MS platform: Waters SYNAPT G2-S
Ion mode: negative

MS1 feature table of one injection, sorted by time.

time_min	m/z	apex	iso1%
10.93	791.480	7.3e2	-
10.93	651.368	5.9e2	-
10.95	830.514	1.4e3	-
10.95	814.432	9.7e2	-
10.95	897.495	9.5e2	-
10.95	788.544	9.4e2	-
10.95	795.535	6.6e2	-
10.95	662.401	5.7e2	-
10.95	935.512	5.4e2	-
10.95	920.521	5.2e2	-
10.95	969.550	4.8e2	-
10.97	731.483	1.0e3	-
10.97	844.499	1.0e3	-
10.97	890.568	9.0e2	-
10.97	692.617	7.2e2	-
10.97	781.591	5.6e2	-
10.97	720.406	5.4e2	-
10.97	750.576	5.2e2	-
10.98	891.486	1.4e3	-
10.98	888.492	1.1e3	-
10.98	801.452	9.4e2	-
10.98	905.519	8.6e2	-
10.98	876.533	7.9e2	-
10.98	799.664	7.9e2	-
10.98	816.579	4.3e2	-
11.01	689.551	1.3e3	-
11.01	844.517	1.2e3	-
11.01	816.500	9.7e2	-
11.01	899.530	7.8e2	-
11.01	834.618	7.1e2	-
11.01	846.486	7.0e2	-
11.01	869.476	6.3e2	-
11.01	887.428	6.1e2	-
11.01	967.445	5.6e2	-
11.03	842.492	1.4e3	-
11.03	889.446	7.6e2	-
11.03	727.538	5.4e2	-
11.03	894.531	4.4e2	-
11.05	840.448	1.1e3	-
11.05	948.518	1.1e3	-
11.05	746.421	9.0e2	-
11.05	787.520	8.8e2	-
11.05	864.556	8.4e2	-
11.05	564.329	8.4e2	-
11.05	895.520	7.8e2	-
11.05	773.585	6.4e2	-
11.05	928.479	5.0e2	-
11.05	880.599	4.6e2	-
11.06	800.470	1.3e3	-
11.06	853.479	6.8e2	-
11.06	757.500	5.8e2	-
11.06	327.233	5.2e2	-
11.06	828.471	5.2e2	-
11.06	783.502	5.1e2	-
11.06	775.511	5.0e2	-
11.06	845.673	3.9e2	-
11.08	870.543	1.1e3	-
11.08	854.512	8.6e2	-
11.08	757.508	8.1e2	-
11.08	660.353	5.3e2	-
11.08	736.490	4.8e2	-
11.10	934.457	1.1e3	-
11.10	886.602	9.3e2	-
11.10	766.501	7.6e2	-
11.10	449.303	6.7e2	-
11.10	858.617	5.6e2	-
11.10	887.467	4.9e2	-
11.10	676.380	4.6e2	-
11.10	897.551	4.6e2	-
11.13	852.487	1.2e3	-
11.13	808.547	9.7e2	-
11.13	838.537	7.6e2	-
11.13	907.482	6.1e2	-
11.13	940.553	6.0e2	-
11.13	648.350	5.8e2	-
11.13	802.493	5.4e2	-
11.13	814.591	5.0e2	-
11.13	918.508	4.8e2	-
11.15	912.483	1.2e3	60
11.15	801.461	1.1e3	-
11.15	818.567	8.4e2	-
11.15	841.450	6.9e2	-
11.15	894.496	6.8e2	-
11.15	812.505	6.5e2	-
11.15	337.312	6.5e2	-
11.15	798.653	6.0e2	-
11.15	929.495	5.6e2	-
11.15	771.635	5.5e2	-
11.15	800.669	5.4e2	-
11.17	872.523	1.3e3	-
11.17	714.506	1.3e3	65
11.17	799.585	1.2e3	-
11.17	804.507	1.0e3	-
11.17	789.490	9.9e2	-
11.17	914.501	8.7e2	80
11.17	781.507	8.1e2	-
11.17	673.477	8.0e2	-
11.17	799.436	7.9e2	-
11.17	756.516	6.7e2	-
11.17	885.478	6.4e2	-
11.17	810.567	5.5e2	-
11.17	864.520	4.4e2	-
11.19	888.482	1.3e3	-
11.19	809.514	1.2e3	-
11.19	845.532	1.1e3	-
11.19	311.295	1.1e3	-
11.19	863.426	1.1e3	-
11.19	898.504	1.1e3	-
11.19	719.483	1.0e3	-
11.19	798.417	8.6e2	-
11.19	760.524	8.3e2	-
11.19	792.514	7.9e2	-
11.19	816.438	7.5e2	-
11.19	784.547	7.1e2	-
11.19	786.487	6.9e2	-
11.19	690.602	6.4e2	-
11.19	825.546	6.0e2	-
11.19	768.480	5.6e2	-
11.19	266.150	5.0e2	-
11.19	896.532	4.9e2	-
11.19	743.605	4.9e2	-
11.19	690.398	4.8e2	-
11.19	851.571	4.7e2	-
11.19	337.205	4.5e2	-
11.19	832.557	3.7e2	-
11.21	878.587	1.4e3	59
11.21	820.421	1.2e3	-
11.21	832.538	1.0e3	-
11.21	869.579	9.9e2	-
11.21	802.482	8.9e2	-
11.21	836.450	8.2e2	-
11.21	850.520	6.8e2	-
11.21	900.566	6.7e2	-
11.21	255.233	6.1e2	-
11.21	861.495	5.9e2	-
11.21	887.493	5.8e2	-
11.21	766.476	5.8e2	-
11.21	698.555	5.5e2	-
11.21	730.536	5.3e2	-
11.21	771.478	5.2e2	-
11.21	321.210	5.0e2	-
11.21	660.387	4.9e2	-
11.21	744.492	4.6e2	-
11.23	798.436	1.3e3	-
11.23	758.496	1.3e3	-
11.23	807.588	1.0e3	-
11.23	872.486	1.0e3	-
11.23	780.517	9.3e2	-
11.23	763.556	8.9e2	-
11.23	671.464	8.9e2	-
11.23	904.515	8.7e2	-
11.23	693.467	7.9e2	-
11.23	715.488	7.9e2	-
11.23	803.471	6.2e2	-
11.23	743.484	5.9e2	-
11.23	803.501	5.7e2	-
11.23	854.486	5.5e2	-
11.23	732.407	5.2e2	-
11.23	812.576	5.1e2	-
11.23	900.482	4.5e2	-
11.23	822.564	4.1e2	-
11.25	844.500	1.4e3	-
11.25	859.687	1.3e3	59
11.25	794.534	1.3e3	-
11.25	839.485	1.2e3	-
11.25	844.527	1.2e3	-
11.25	733.500	7.7e2	-
11.25	662.440	7.7e2	-
11.25	817.455	7.2e2	-
11.25	806.530	7.0e2	-
11.25	715.573	7.0e2	-
11.25	618.375	6.5e2	-
11.25	677.432	5.1e2	-
11.25	847.500	4.2e2	-
11.25	695.467	4.1e2	-
11.26	783.514	1.2e3	-
11.26	868.578	1.2e3	-
11.26	731.485	1.1e3	65
11.26	818.521	1.1e3	-
11.26	821.422	8.6e2	-
11.26	725.500	8.0e2	-
11.26	800.590	8.0e2	-
11.26	862.505	7.6e2	-
11.26	606.376	7.2e2	-
11.26	869.558	6.9e2	-
11.26	852.525	6.8e2	-
11.26	757.500	6.7e2	-
11.26	813.521	6.6e2	-
11.26	421.271	5.9e2	-
11.26	784.475	5.9e2	-
11.26	875.513	5.8e2	-
11.26	419.255	5.5e2	-
11.26	801.551	5.3e2	-
11.26	824.595	4.4e2	-
11.28	784.514	1.4e3	-
11.28	757.591	9.9e2	-
11.28	791.483	8.8e2	62
11.28	873.495	7.7e2	-
11.28	825.469	7.3e2	-
11.28	678.396	6.8e2	-
11.28	728.522	6.7e2	-
11.28	904.559	6.6e2	-
11.28	796.582	6.3e2	-
11.28	608.392	5.9e2	-
11.28	782.595	5.7e2	-
11.28	900.524	5.6e2	-
11.28	902.501	5.4e2	-
11.28	800.509	4.9e2	-
11.28	885.622	4.7e2	-
11.28	734.530	4.6e2	-
11.28	890.500	3.9e2	-
11.30	782.500	1.0e3	-
11.30	779.579	1.0e3	-
11.30	834.627	9.8e2	51
11.30	814.524	9.5e2	52
11.30	850.568	9.1e2	-
11.30	860.491	8.4e2	-
11.30	840.493	8.1e2	-
11.30	846.536	7.6e2	-
11.30	760.511	7.2e2	-
11.30	474.361	7.1e2	-
11.30	571.513	6.1e2	-
11.30	803.626	6.0e2	-
11.30	682.589	5.4e2	-
11.30	712.488	4.9e2	-
11.30	763.565	4.8e2	-
11.31	816.451	1.2e3	-
11.31	847.535	9.6e2	-
11.31	837.521	8.8e2	-
11.31	849.544	8.3e2	-
11.31	762.543	8.0e2	-
11.31	809.548	7.6e2	-
11.31	479.318	6.9e2	-
11.31	821.496	4.4e2	-
11.31	742.582	3.8e2	-
11.33	827.482	1.2e3	-
11.33	692.618	1.0e3	47
11.33	570.509	9.8e2	-
11.33	807.598	8.0e2	-
11.33	904.518	7.7e2	-
11.33	785.516	6.8e2	-
11.33	805.516	6.6e2	-
11.33	782.529	4.6e2	-
11.33	801.472	4.5e2	-
11.35	820.434	9.2e2	-
11.35	799.542	7.7e2	-
11.35	875.494	6.9e2	-
11.35	869.506	6.3e2	-
11.35	840.459	6.2e2	-
11.35	606.485	5.2e2	-
11.35	780.550	5.2e2	-
11.35	870.550	5.0e2	-
11.35	887.455	4.6e2	-
11.38	847.526	1.0e3	-
11.38	702.537	1.0e3	-
11.38	868.460	9.4e2	-
11.38	824.549	7.4e2	-
11.38	846.520	6.7e2	-
11.38	805.490	6.7e2	-
11.38	763.556	6.4e2	-
11.38	694.632	6.2e2	-
11.38	697.479	6.0e2	-
11.38	773.586	5.1e2	-
11.38	604.360	4.4e2	-
11.38	644.392	4.4e2	-
11.38	423.286	4.3e2	-
11.38	863.508	4.2e2	-
11.38	690.397	3.9e2	-
11.39	464.313	1.4e3	-
11.39	795.508	1.2e3	-
11.39	753.558	1.0e3	-
11.39	786.506	1.0e3	-
11.39	638.572	8.9e2	41
11.39	778.502	6.9e2	-
11.39	870.437	5.4e2	-
11.39	651.369	4.9e2	-
11.39	676.490	4.8e2	-
11.39	872.498	4.1e2	-
11.41	876.469	1.0e3	-
11.41	808.499	9.3e2	-
11.41	840.479	7.4e2	-
11.41	673.483	6.5e2	-
11.41	795.558	5.9e2	-
11.41	907.538	4.9e2	-
11.41	798.553	3.7e2	-
11.41	766.482	3.1e2	-
11.43	844.470	1.3e3	-
11.43	817.446	5.7e2	-
11.43	888.514	5.4e2	-
11.43	807.523	5.0e2	-
11.43	802.487	4.9e2	-
11.43	788.579	4.9e2	-
11.43	771.636	4.5e2	-
11.45	787.514	6.0e2	-
11.45	605.372	5.8e2	-
11.45	700.417	5.5e2	-
11.45	838.523	5.3e2	-
11.45	704.555	5.2e2	-
11.45	755.575	5.2e2	-
11.45	894.490	4.5e2	-
11.46	555.383	7.6e2	-
11.46	798.538	7.3e2	-
11.46	872.482	6.9e2	-
11.46	562.386	6.5e2	-
11.46	327.232	5.1e2	-
11.46	886.491	4.3e2	-
11.48	693.425	6.8e2	-
11.48	725.502	5.3e2	-
11.48	816.458	4.2e2	-
11.48	686.512	3.5e2	-
11.48	294.182	3.2e2	-
11.48	803.484	2.6e2	-
11.50	802.460	8.4e2	-
11.50	786.492	6.9e2	56
11.50	825.446	6.1e2	-
11.50	554.478	5.8e2	-
11.50	804.517	4.3e2	-
11.50	803.624	2.8e2	-
11.50	706.480	2.6e2	-
11.51	771.577	5.3e2	-
11.51	797.515	5.0e2	-
11.51	734.504	3.9e2	-
11.51	578.343	3.7e2	-
11.51	674.480	3.6e2	-
11.51	820.438	3.0e2	-
11.51	775.501	2.7e2	-
11.51	858.618	2.6e2	-
11.53	794.492	7.5e2	-
11.53	809.524	3.5e2	-
11.56	639.494	1.3e3	33
11.56	868.523	1.1e3	-
11.56	870.500	4.6e2	-
11.56	303.199	2.8e2	-
11.58	584.524	7.6e2	57
11.58	807.505	4.6e2	-
11.58	809.508	4.2e2	-
11.58	859.685	4.0e2	-
11.58	795.536	3.7e2	-
11.58	605.379	3.6e2	-
11.58	452.276	3.1e2	-
11.58	905.512	2.6e2	-
11.59	846.489	5.5e2	-
11.59	838.549	3.2e2	-
11.59	784.480	2.9e2	-
11.59	840.531	2.9e2	-
11.59	895.493	2.8e2	-
11.59	801.544	2.5e2	-
11.61	862.550	9.3e2	-
11.61	876.500	5.2e2	-
11.61	804.500	4.3e2	-
11.61	889.446	3.1e2	-
11.61	830.527	2.8e2	-
11.61	868.453	2.8e2	-
11.63	856.520	7.9e2	-
11.63	813.532	6.2e2	-
11.63	881.501	5.1e2	-
11.63	565.405	4.6e2	-
11.63	840.441	3.5e2	-
11.63	818.447	3.2e2	-
11.63	576.203	2.6e2	-
11.65	793.562	6.4e2	-
11.65	464.313	3.3e2	-
11.65	827.493	2.8e2	-
11.65	799.528	2.5e2	-
11.65	850.530	2.2e2	-
11.66	269.211	4.5e2	-
11.66	813.506	4.0e2	-
11.66	677.523	3.3e2	-
11.66	297.243	2.4e2	-
11.66	831.522	2.2e2	-
11.66	816.532	2.0e2	-
11.68	876.578	2.1e2	-
11.70	580.492	1.1e3	31
11.70	570.464	3.9e2	-
11.70	844.569	3.2e2	-
11.70	828.467	2.9e2	-
11.70	840.469	2.7e2	-
11.70	798.595	2.3e2	-
11.71	812.540	8.6e2	-
11.71	818.494	5.4e2	-
11.71	605.373	5.1e2	-
11.71	534.487	4.6e2	-
11.71	847.513	4.0e2	-
11.71	480.306	3.1e2	-
11.71	889.549	3.1e2	-
11.71	732.487	3.0e2	-
11.71	857.608	2.0e2	-
11.74	830.501	1.0e3	-
11.74	787.506	2.5e2	-
11.76	868.483	8.4e2	-
11.76	737.497	2.9e2	-
11.76	863.511	2.6e2	-
11.76	805.520	2.4e2	-
11.78	820.503	4.8e2	-
11.78	796.575	3.7e2	-
11.78	858.538	3.6e2	-
11.78	878.592	3.1e2	-
11.78	873.530	3.0e2	-
11.78	874.544	2.6e2	-
11.78	800.526	2.5e2	-
